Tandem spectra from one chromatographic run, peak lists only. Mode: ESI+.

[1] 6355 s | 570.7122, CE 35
strong (>30%): 480.8774 496.6852 525.1911 552.1967
medium (5-30%): 506.6996 510.2108 527.0074 529.1743 534.0375 542.7914 543.7974 547.4494 552.8912 555.0018

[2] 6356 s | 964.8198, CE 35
strong (>30%): 875.6487 884.6984
medium (5-30%): 781.6290 876.3814

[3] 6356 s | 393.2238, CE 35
strong (>30%): 322.2344 357.2256 376.3049
medium (5-30%): 157.0888 259.2055 287.1607 304.1909 346.6913 347.8079 349.9427 370.3365 375.0519 378.9115 383.8879

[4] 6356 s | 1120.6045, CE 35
strong (>30%): 566.2048 778.3443 970.0311 975.6411 989.9496 1079.2333
medium (5-30%): 457.2028

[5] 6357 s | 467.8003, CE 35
strong (>30%): 377.9076 408.9465
medium (5-30%): 363.8753 393.7961 395.4162 421.8805 422.9366 426.0537 449.4030
weak (<5%): 414.7492 427.2174 431.3427 452.2839 456.1086

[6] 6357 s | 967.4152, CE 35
strong (>30%): 434.6301 459.1962
medium (5-30%): 310.9359

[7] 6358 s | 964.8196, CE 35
strong (>30%): 439.4259 878.5986 924.5641 946.2941

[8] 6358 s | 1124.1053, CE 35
strong (>30%): 592.5215 991.6304 993.2804 1008.0569
medium (5-30%): 496.6525 924.7454 1007.4409 1031.2325

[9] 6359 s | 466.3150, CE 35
strong (>30%): 375.9407 406.8450 430.2985 448.1364
medium (5-30%): 359.7800 376.8858 407.9951 420.6956 421.7401 425.0039 439.0623 439.7328 440.7787 448.9646

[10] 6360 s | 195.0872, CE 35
strong (>30%): 138.0015
medium (5-30%): 176.8659

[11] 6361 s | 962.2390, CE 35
strong (>30%): 756.4851 779.1081 871.3098 882.3462 887.6097
medium (5-30%): 462.3320 575.4141 655.4584 818.8188 837.3597 851.4764 943.2800

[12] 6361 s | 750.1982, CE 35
strong (>30%): 644.8207 659.6973 676.6274 690.1758 695.5243 704.9215 708.6255 709.5380
medium (5-30%): 645.6882 648.8460 661.6537 670.2967 706.3791 722.6496

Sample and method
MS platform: LTQ-FT (Thermo Fisher Scientific)
Run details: blank injection
Dataset: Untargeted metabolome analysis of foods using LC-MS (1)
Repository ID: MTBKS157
